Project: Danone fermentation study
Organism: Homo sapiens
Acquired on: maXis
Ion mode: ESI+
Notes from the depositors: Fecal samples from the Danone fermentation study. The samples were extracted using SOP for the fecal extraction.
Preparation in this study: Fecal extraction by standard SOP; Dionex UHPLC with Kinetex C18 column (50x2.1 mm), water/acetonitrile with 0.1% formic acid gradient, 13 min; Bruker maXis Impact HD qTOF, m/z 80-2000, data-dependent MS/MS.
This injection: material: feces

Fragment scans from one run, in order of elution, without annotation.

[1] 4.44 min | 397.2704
mass_to_charge = np.array([97.029, 117.070, 119.086, 121.110, 147.118, 159.125, 187.109, 210.124, 215.028, 230.886, 252.227, 272.094, 337.112, 339.256, 350.135, 355.187, 357.280, 362.134, 379.207, 379.248, 395.241, 397.274])
h = np.array([7, 8, 7, 10, 12, 11, 7, 13, 15, 8, 10, 9, 9, 9, 8, 7, 9, 9, 8, 9, 12, 100])

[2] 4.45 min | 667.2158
mass_to_charge = np.array([337.106, 337.199, 338.106, 353.099, 353.225, 354.104, 355.109])
h = np.array([57, 3, 8, 100, 3, 22, 2])

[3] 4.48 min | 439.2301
mass_to_charge = np.array([84.080, 88.975, 151.109, 161.014, 163.077, 167.974, 180.149, 225.095, 233.125, 267.120, 267.207, 285.170, 338.111, 340.250, 397.275, 420.080, 436.291, 436.758, 437.157, 437.289, 437.666, 439.228])
h = np.array([8, 15, 10, 9, 12, 8, 11, 10, 13, 10, 15, 10, 9, 9, 26, 9, 9, 13, 15, 16, 9, 100])

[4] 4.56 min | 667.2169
mass_to_charge = np.array([159.123, 307.024, 324.183, 335.180, 335.219, 336.225, 337.048, 337.104, 338.105, 339.109, 353.019, 353.099, 354.107, 355.101, 411.991, 458.917, 489.240, 549.231, 590.278, 609.250, 657.781, 665.349])
h = np.array([5, 5, 4, 12, 17, 7, 5, 100, 30, 7, 5, 85, 24, 5, 4, 4, 5, 5, 4, 14, 4, 4])

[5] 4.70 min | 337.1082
mass_to_charge = np.array([109.013, 147.076, 232.096, 237.079, 247.087, 293.247, 309.065, 317.261, 335.221, 337.105])
h = np.array([1, 1, 1, 1, 1, 1, 1, 1, 12, 100])

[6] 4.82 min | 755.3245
mass_to_charge = np.array([123.082, 196.122, 221.112, 253.162, 319.084, 337.104, 369.194, 372.221, 385.188, 396.189, 397.077, 421.158, 437.110, 456.219, 465.177, 515.225, 532.010, 575.246, 635.269, 657.366, 695.293, 696.294])
h = np.array([56, 35, 31, 59, 35, 71, 31, 36, 34, 32, 37, 34, 32, 36, 32, 65, 31, 53, 100, 55, 99, 62])

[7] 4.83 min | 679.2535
mass_to_charge = np.array([180.000, 227.085, 303.127, 305.196, 309.188, 317.133, 335.181, 337.012, 337.058, 337.105, 338.104, 339.111, 348.193, 363.215, 365.137, 366.141, 367.154, 373.200, 406.228, 429.928, 581.267, 630.988])
h = np.array([3, 2, 3, 2, 3, 2, 3, 2, 3, 52, 12, 4, 2, 3, 100, 23, 3, 3, 2, 2, 3, 2])

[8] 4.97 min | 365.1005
mass_to_charge = np.array([85.063, 121.106, 159.065, 173.080, 174.191, 185.033, 185.080, 201.166, 203.137, 207.144, 209.796, 237.131, 248.142, 255.136, 271.165, 283.018, 286.986, 289.137, 331.244, 343.187, 363.204, 365.104])
h = np.array([2, 2, 2, 1, 1, 1, 1, 2, 1, 1, 2, 1, 1, 1, 1, 1, 2, 2, 2, 2, 2, 100])

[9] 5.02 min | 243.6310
mass_to_charge = np.array([81.071, 88.038, 98.996, 125.128, 131.004, 149.138, 171.112, 179.110, 181.072, 181.093, 186.082, 199.068, 199.143, 203.060, 205.101, 213.977, 224.128, 225.153, 228.199, 232.121, 241.105, 242.115])
h = np.array([40, 50, 57, 80, 70, 60, 75, 67, 52, 77, 55, 50, 45, 48, 75, 42, 72, 72, 45, 100, 45, 52])

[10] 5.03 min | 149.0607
mass_to_charge = np.array([105.034, 105.112, 107.931, 121.006, 131.052, 149.060])
h = np.array([27, 2, 2, 2, 3, 100])

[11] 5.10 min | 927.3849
mass_to_charge = np.array([133.077, 136.934, 141.075, 154.089, 166.074, 167.091, 247.929, 250.918, 321.931, 411.179, 488.926, 526.255, 617.268, 679.003, 790.992, 791.988, 807.331, 867.368, 868.362, 923.017, 924.015, 927.383])
h = np.array([7, 7, 9, 7, 9, 8, 8, 11, 9, 9, 10, 9, 9, 12, 18, 7, 8, 17, 8, 91, 51, 100])

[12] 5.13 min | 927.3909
mass_to_charge = np.array([181.095, 182.970, 227.141, 232.917, 250.916, 319.937, 321.932, 507.250, 567.269, 677.963, 679.002, 687.325, 791.000, 796.585, 807.346, 867.352, 868.370, 922.924, 923.011, 924.017, 924.450, 927.379])
h = np.array([8, 7, 8, 8, 11, 9, 14, 8, 11, 8, 10, 13, 8, 7, 14, 13, 14, 13, 69, 27, 7, 100])

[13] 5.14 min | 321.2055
mass_to_charge = np.array([83.019, 85.028, 87.042, 135.118, 152.080, 165.092, 181.086, 227.957, 231.050, 239.178, 258.189, 262.124, 265.078, 275.166, 278.153, 287.154, 289.179, 291.143, 298.977, 305.175, 319.102, 321.208])
h = np.array([7, 7, 5, 5, 4, 8, 7, 7, 5, 7, 5, 5, 5, 6, 4, 7, 5, 5, 4, 5, 6, 100])

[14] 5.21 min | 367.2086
mass_to_charge = np.array([98.983, 99.084, 108.093, 124.990, 127.109, 200.009, 243.099, 278.885, 294.222, 324.275, 337.139, 349.226, 365.136, 365.233, 367.213])
h = np.array([2, 2, 3, 3, 2, 2, 3, 2, 2, 3, 2, 3, 100, 5, 14])

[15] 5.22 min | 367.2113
mass_to_charge = np.array([99.080, 109.104, 111.117, 122.942, 160.113, 204.089, 209.107, 224.133, 237.076, 243.104, 249.148, 261.105, 285.178, 292.206, 302.135, 313.720, 346.655, 349.271, 365.136, 365.185, 365.228, 367.208])
h = np.array([2, 2, 3, 3, 2, 4, 3, 2, 3, 2, 3, 2, 2, 3, 3, 2, 2, 3, 100, 5, 10, 14])

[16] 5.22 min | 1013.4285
mass_to_charge = np.array([131.086, 197.111, 219.113, 259.123, 402.137, 427.177, 443.466, 451.070, 451.265, 593.274, 595.873, 653.277, 713.303, 738.989, 762.343, 773.354, 834.363, 893.379, 939.183, 953.401, 954.426, 1013.419])
h = np.array([14, 8, 14, 12, 9, 9, 9, 9, 9, 12, 9, 14, 11, 9, 11, 9, 18, 18, 9, 21, 20, 100])

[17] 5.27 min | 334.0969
mass_to_charge = np.array([105.034, 149.060, 150.063, 215.023, 334.097])
h = np.array([10, 100, 14, 3, 18])

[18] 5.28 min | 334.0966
mass_to_charge = np.array([105.033, 149.060, 150.063, 197.013, 215.023, 334.097])
h = np.array([11, 100, 13, 3, 3, 22])

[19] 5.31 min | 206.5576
mass_to_charge = np.array([77.038, 95.048, 105.033, 106.030, 126.974, 148.085, 149.061, 160.992, 161.993, 163.151, 165.113, 166.105, 179.002, 195.051, 197.010, 204.023, 204.052, 204.966, 205.017])
h = np.array([4, 5, 100, 6, 5, 3, 5, 5, 3, 5, 8, 7, 13, 11, 33, 3, 4, 4, 4])

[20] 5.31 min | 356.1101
mass_to_charge = np.array([93.071, 105.034, 131.087, 133.101, 135.119, 149.061, 149.136, 151.077, 163.146, 175.147, 215.021, 215.188, 228.188, 267.058, 319.233, 321.265, 326.679, 334.685, 337.236, 337.273, 339.271, 356.112])
h = np.array([5, 22, 5, 10, 10, 100, 8, 5, 15, 7, 15, 11, 6, 7, 9, 5, 6, 4, 6, 8, 8, 42])

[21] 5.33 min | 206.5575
mass_to_charge = np.array([95.050, 105.034, 106.037, 147.116, 148.088, 149.097, 150.990, 160.988, 161.999, 165.068, 165.115, 166.117, 167.104, 175.060, 179.002, 189.942, 192.971, 195.053, 196.116, 196.974, 197.013, 204.055])
h = np.array([11, 100, 18, 8, 7, 6, 16, 10, 10, 7, 51, 6, 8, 6, 21, 8, 6, 21, 10, 15, 58, 22])

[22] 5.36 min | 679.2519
mass_to_charge = np.array([337.105, 338.107, 365.136, 366.140, 367.144, 677.452])
h = np.array([50, 8, 100, 22, 3, 2])

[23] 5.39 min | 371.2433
mass_to_charge = np.array([97.101, 101.023, 109.097, 125.094, 127.110, 149.060, 165.815, 171.104, 173.113, 189.112, 190.113, 197.007, 201.148, 202.110, 205.088, 216.070, 227.129, 320.661, 321.086, 340.728, 354.309, 371.246])
h = np.array([9, 4, 4, 15, 9, 7, 4, 5, 4, 27, 4, 4, 5, 4, 5, 5, 10, 4, 5, 6, 4, 100])

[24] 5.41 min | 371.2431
mass_to_charge = np.array([83.084, 97.102, 105.036, 125.095, 127.110, 131.083, 143.106, 149.063, 164.150, 168.087, 190.116, 211.067, 217.074, 246.156, 248.116, 271.037, 351.148, 352.194, 354.223, 369.195, 369.261, 371.241])
h = np.array([6, 6, 8, 31, 15, 6, 7, 19, 7, 6, 7, 7, 6, 7, 7, 9, 14, 6, 11, 8, 13, 100])

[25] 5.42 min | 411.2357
mass_to_charge = np.array([84.080, 97.987, 107.087, 128.964, 138.019, 149.060, 154.982, 155.924, 160.121, 163.075, 165.125, 173.046, 199.071, 207.167, 233.048, 287.198, 395.207, 396.204, 408.714, 409.214, 409.258, 411.237])
h = np.array([11, 7, 6, 11, 7, 30, 7, 7, 6, 10, 7, 7, 6, 8, 6, 7, 9, 7, 8, 8, 13, 100])

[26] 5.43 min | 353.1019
mass_to_charge = np.array([92.051, 149.063, 221.126, 233.079, 234.082, 243.057, 253.112, 333.248, 351.173, 353.100])
h = np.array([2, 2, 2, 100, 6, 2, 3, 3, 3, 62])

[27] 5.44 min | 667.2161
mass_to_charge = np.array([233.078, 337.105, 337.235, 338.108, 338.234, 339.107, 339.252, 353.099, 373.227])
h = np.array([5, 100, 12, 23, 2, 3, 7, 10, 3])

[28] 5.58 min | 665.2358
mass_to_charge = np.array([95.050, 117.932, 153.017, 253.125, 309.149, 313.278, 335.222, 337.105, 338.109, 339.116, 349.232, 351.120, 352.070, 352.123, 353.130, 354.130, 365.130, 369.160, 471.075, 544.078, 662.381, 663.423])
h = np.array([3, 2, 2, 2, 2, 3, 2, 72, 10, 2, 3, 100, 3, 26, 5, 3, 3, 2, 2, 2, 3, 3])

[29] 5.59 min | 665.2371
mass_to_charge = np.array([337.105, 338.110, 351.121, 352.123, 353.126])
h = np.array([84, 16, 100, 23, 3])

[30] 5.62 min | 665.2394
mass_to_charge = np.array([102.069, 301.160, 335.125, 337.061, 337.103, 338.108, 349.219, 351.121, 352.123, 353.126, 357.146, 663.453])
h = np.array([3, 2, 3, 2, 84, 17, 2, 100, 26, 5, 2, 4])

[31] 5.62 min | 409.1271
mass_to_charge = np.array([83.086, 89.058, 165.164, 195.125, 217.127, 238.255, 239.147, 249.056, 263.127, 263.185, 271.209, 287.145, 292.192, 293.205, 307.241, 313.276, 333.211, 334.264, 375.259, 407.153, 407.250, 409.129])
h = np.array([7, 8, 12, 7, 7, 7, 7, 8, 7, 7, 8, 8, 8, 7, 8, 8, 7, 8, 13, 8, 10, 100])

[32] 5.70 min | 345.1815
mass_to_charge = np.array([86.106, 105.035, 106.036, 111.079, 123.122, 125.097, 127.977, 135.090, 162.972, 163.041, 163.077, 164.080, 165.090, 181.025, 289.089, 289.121, 301.067, 309.289, 315.047, 326.309, 327.233, 345.179])
h = np.array([5, 15, 3, 4, 5, 4, 4, 5, 4, 4, 74, 6, 3, 4, 3, 5, 5, 4, 3, 7, 6, 100])

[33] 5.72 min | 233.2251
mass_to_charge = np.array([81.071, 93.073, 94.074, 97.102, 101.018, 105.032, 113.095, 121.099, 123.121, 135.120, 137.130, 149.135, 163.027, 193.001, 193.098, 205.032, 209.055, 213.023, 214.946, 230.877, 233.227])
h = np.array([26, 20, 23, 29, 17, 28, 25, 61, 27, 51, 41, 34, 29, 28, 26, 18, 20, 26, 21, 17, 100])

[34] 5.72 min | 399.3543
mass_to_charge = np.array([84.043, 129.063, 133.101, 151.072, 175.155, 187.027, 227.005, 267.038, 294.346, 296.295, 297.210, 297.295, 310.687, 311.192, 317.209, 330.200, 337.205, 337.731, 353.158, 371.099, 379.311, 399.358])
h = np.array([5, 5, 5, 6, 5, 6, 6, 5, 9, 100, 6, 21, 7, 7, 7, 5, 5, 6, 5, 10, 6, 10])

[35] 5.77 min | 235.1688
mass_to_charge = np.array([109.100, 119.017, 136.937, 154.998, 172.957, 180.107, 192.975, 213.975, 221.085, 221.929, 224.105, 229.025, 235.171])
h = np.array([5, 5, 11, 7, 4, 9, 6, 6, 5, 7, 11, 5, 100])

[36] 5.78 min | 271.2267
mass_to_charge = np.array([83.082, 95.086, 97.106, 123.116, 125.098, 138.135, 143.082, 143.115, 151.148, 152.071, 162.134, 165.126, 188.927, 195.136, 197.011, 225.203, 225.225, 235.188, 252.121, 259.172, 269.200, 271.230])
h = np.array([6, 9, 7, 11, 5, 5, 5, 5, 8, 5, 5, 11, 6, 6, 5, 6, 7, 5, 7, 7, 5, 100])

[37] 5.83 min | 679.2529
mass_to_charge = np.array([337.105, 338.109, 339.107, 365.136, 366.140, 367.141])
h = np.array([100, 19, 3, 65, 14, 2])

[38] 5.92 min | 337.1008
mass_to_charge = np.array([81.033, 93.071, 98.983, 99.079, 105.029, 109.100, 125.021, 149.058, 173.141, 234.912, 244.215, 266.997, 277.214, 279.170, 284.128, 289.070, 295.043, 312.992, 314.020, 319.178, 335.219, 337.105])
h = np.array([1, 2, 1, 1, 1, 1, 1, 1, 1, 1, 1, 1, 1, 1, 1, 1, 1, 1, 1, 1, 15, 100])

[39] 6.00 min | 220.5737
mass_to_charge = np.array([91.056, 99.080, 105.034, 115.007, 128.087, 136.969, 161.000, 163.076, 164.078, 168.996, 179.001, 182.976, 197.014, 198.014, 209.056, 209.172, 211.016, 212.980, 215.025, 217.172, 218.066, 219.073])
h = np.array([5, 5, 100, 5, 7, 8, 9, 59, 6, 12, 23, 7, 32, 8, 21, 6, 6, 4, 26, 6, 22, 7])

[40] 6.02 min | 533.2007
mass_to_charge = np.array([105.033, 163.076, 179.001, 197.012, 215.022, 301.111, 362.128, 363.131, 364.128, 399.110, 503.137, 504.144, 521.148, 522.154])
h = np.array([9, 17, 4, 4, 5, 4, 100, 12, 2, 7, 12, 3, 8, 3])

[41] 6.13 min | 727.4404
mass_to_charge = np.array([85.102, 89.061, 131.071, 133.086, 155.101, 175.095, 177.112, 199.126, 221.142, 243.153, 247.207, 265.167, 291.234, 407.201, 451.231, 716.447, 716.953, 717.447, 724.431, 724.959, 725.460, 727.438])
h = np.array([2, 6, 1, 9, 1, 2, 7, 1, 3, 2, 5, 2, 4, 2, 2, 6, 4, 2, 3, 50, 37, 100])

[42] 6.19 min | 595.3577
mass_to_charge = np.array([85.101, 87.045, 89.059, 121.067, 127.151, 133.087, 155.101, 177.112, 199.126, 210.118, 221.139, 247.204, 265.165, 291.230, 407.203, 521.295, 584.370, 584.868, 592.349, 592.880, 593.383, 595.357])
h = np.array([3, 2, 8, 2, 2, 10, 2, 9, 5, 2, 3, 2, 2, 5, 2, 3, 5, 5, 3, 21, 19, 100])

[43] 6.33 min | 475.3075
mass_to_charge = np.array([85.103, 87.040, 89.059, 99.116, 113.133, 124.080, 133.088, 134.089, 146.096, 177.116, 199.127, 201.103, 221.139, 232.131, 415.316, 427.321, 464.319, 469.838, 472.304, 472.835, 473.344, 475.308])
h = np.array([9, 3, 11, 3, 5, 3, 12, 4, 5, 12, 4, 3, 7, 3, 4, 4, 11, 3, 8, 4, 100, 94])

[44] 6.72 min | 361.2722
mass_to_charge = np.array([81.069, 82.068, 119.089, 121.100, 123.124, 163.074, 179.950, 209.062, 213.092, 241.179, 278.124, 284.288, 299.233, 303.159, 358.766, 359.210, 359.263, 359.369, 361.272])
h = np.array([3, 1, 1, 1, 1, 12, 1, 1, 1, 1, 1, 1, 1, 1, 1, 1, 1, 1, 100])

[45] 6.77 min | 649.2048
mass_to_charge = np.array([105.033, 133.087, 138.089, 149.061, 150.062, 270.320, 271.320, 337.037, 337.107, 338.105, 365.135, 393.323, 465.314, 527.171, 645.450, 647.413, 647.442, 649.205])
h = np.array([2, 2, 2, 8, 3, 3, 2, 2, 84, 18, 2, 2, 2, 2, 2, 6, 6, 100])

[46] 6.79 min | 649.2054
mass_to_charge = np.array([119.088, 149.061, 175.148, 311.260, 337.105, 338.109, 365.130, 468.400, 646.431, 647.328, 647.424, 649.204])
h = np.array([3, 3, 2, 2, 100, 16, 2, 2, 2, 3, 7, 41])

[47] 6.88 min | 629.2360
mass_to_charge = np.array([89.061, 111.115, 133.085, 149.061, 163.079, 189.017, 261.110, 262.114, 299.291, 339.286, 345.214, 409.124, 411.134, 415.245, 449.284, 507.199, 508.207, 611.467, 612.512, 626.876, 627.413, 629.236])
h = np.array([4, 3, 5, 5, 4, 4, 13, 3, 2, 3, 2, 8, 3, 3, 3, 7, 4, 5, 3, 3, 3, 100])

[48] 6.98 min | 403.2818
mass_to_charge = np.array([97.103, 109.098, 134.105, 139.111, 145.099, 157.019, 163.077, 176.115, 187.147, 193.126, 225.152, 261.178, 265.244, 352.657, 357.339, 365.317, 368.284, 382.359, 383.336, 401.263, 401.337, 403.280])
h = np.array([4, 5, 5, 4, 6, 4, 8, 4, 5, 4, 4, 6, 5, 4, 4, 6, 5, 5, 8, 9, 16, 100])

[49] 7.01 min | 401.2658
mass_to_charge = np.array([83.087, 117.068, 121.062, 121.102, 154.106, 163.146, 165.117, 183.113, 214.176, 217.154, 246.120, 302.140, 306.978, 311.297, 339.279, 381.202, 381.358, 383.323, 383.346, 384.342, 399.307, 401.266])
h = np.array([5, 2, 3, 5, 2, 2, 2, 2, 2, 2, 2, 2, 2, 4, 2, 2, 2, 2, 3, 2, 18, 100])

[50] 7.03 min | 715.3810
mass_to_charge = np.array([89.059, 133.091, 177.115, 221.128, 306.279, 337.105, 338.106, 339.111, 401.264, 402.262, 403.263, 405.361, 548.288, 615.420, 616.432, 680.473, 712.456, 713.428, 713.531])
h = np.array([4, 5, 3, 2, 2, 100, 18, 3, 7, 4, 2, 2, 3, 16, 3, 2, 7, 3, 2])

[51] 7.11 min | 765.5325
mass_to_charge = np.array([126.019, 177.118, 248.138, 293.208, 306.744, 333.288, 334.180, 337.103, 377.267, 411.366, 435.313, 449.306, 450.305, 451.302, 667.611, 733.607, 747.432, 761.605, 762.532, 762.589, 763.462, 765.532])
h = np.array([2, 2, 2, 2, 3, 3, 2, 3, 2, 3, 2, 19, 7, 2, 2, 2, 2, 4, 3, 5, 3, 100])

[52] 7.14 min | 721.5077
mass_to_charge = np.array([151.072, 177.835, 221.157, 290.981, 337.106, 338.100, 365.134, 411.367, 438.797, 449.296, 499.783, 533.478, 534.349, 540.431, 558.430, 591.424, 610.541, 642.215, 678.472, 718.448, 719.474, 721.513])
h = np.array([2, 2, 2, 2, 9, 2, 3, 3, 2, 2, 2, 2, 2, 2, 3, 3, 2, 2, 2, 2, 3, 100])

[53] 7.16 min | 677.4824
mass_to_charge = np.array([136.124, 151.081, 163.076, 177.132, 179.120, 267.120, 309.209, 337.104, 338.103, 349.207, 365.137, 366.060, 366.145, 367.152, 555.202, 567.939, 641.487, 674.504, 675.343, 675.438, 675.473, 677.482])
h = np.array([1, 1, 1, 2, 2, 1, 2, 22, 3, 2, 45, 2, 7, 2, 1, 1, 1, 2, 2, 3, 3, 100])

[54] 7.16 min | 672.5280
mass_to_charge = np.array([80.945, 87.040, 89.059, 99.046, 99.119, 121.064, 163.075, 184.014, 245.144, 261.135, 293.210, 356.364, 412.374, 457.235, 488.335, 528.318, 625.167, 655.515, 656.483, 669.456, 670.344, 672.523])
h = np.array([15, 14, 37, 13, 14, 14, 35, 15, 15, 15, 20, 20, 18, 16, 15, 15, 14, 25, 17, 30, 15, 100])

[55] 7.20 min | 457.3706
mass_to_charge = np.array([119.086, 125.100, 149.134, 161.133, 175.149, 183.124, 187.151, 197.135, 271.157, 313.235, 381.323, 403.327, 419.344, 421.292, 421.348, 422.351, 437.342, 439.285, 439.356, 440.359, 441.348, 455.350])
h = np.array([4, 5, 5, 5, 9, 4, 4, 5, 8, 5, 5, 5, 5, 5, 73, 18, 8, 5, 75, 28, 12, 100])

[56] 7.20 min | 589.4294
mass_to_charge = np.array([123.114, 131.082, 157.105, 158.106, 175.114, 201.162, 268.182, 340.087, 348.406, 393.351, 409.345, 411.365, 411.817, 412.364, 413.371, 429.371, 430.376, 430.407, 573.441, 586.470, 587.377, 589.429])
h = np.array([2, 1, 1, 2, 1, 2, 1, 1, 1, 3, 1, 50, 1, 13, 4, 4, 2, 2, 1, 1, 2, 100])

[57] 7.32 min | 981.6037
mass_to_charge = np.array([179.069, 259.035, 315.097, 471.173, 499.241, 527.241, 545.250, 601.311, 602.315, 603.317])
h = np.array([4, 7, 11, 2, 3, 4, 3, 100, 32, 6])

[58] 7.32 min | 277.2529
mass_to_charge = np.array([95.049, 95.064, 133.100, 137.138, 251.019, 277.256])
h = np.array([15, 8, 5, 7, 5, 100])

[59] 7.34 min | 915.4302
mass_to_charge = np.array([179.068, 259.035, 315.101, 321.927, 445.204, 499.247, 527.237, 545.253, 565.964, 601.311, 602.314, 603.319, 677.972, 789.995])
h = np.array([3, 4, 13, 3, 3, 2, 4, 5, 2, 100, 32, 7, 7, 7])

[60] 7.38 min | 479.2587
mass_to_charge = np.array([81.032, 85.056, 89.063, 95.084, 109.097, 123.114, 165.822, 182.131, 193.126, 202.106, 207.029, 207.180, 259.191, 304.221, 309.201, 346.267, 399.331, 423.203, 463.323, 477.328, 477.368, 479.260])
h = np.array([4, 5, 6, 6, 5, 6, 5, 6, 5, 5, 6, 5, 5, 6, 5, 6, 5, 16, 9, 8, 13, 100])
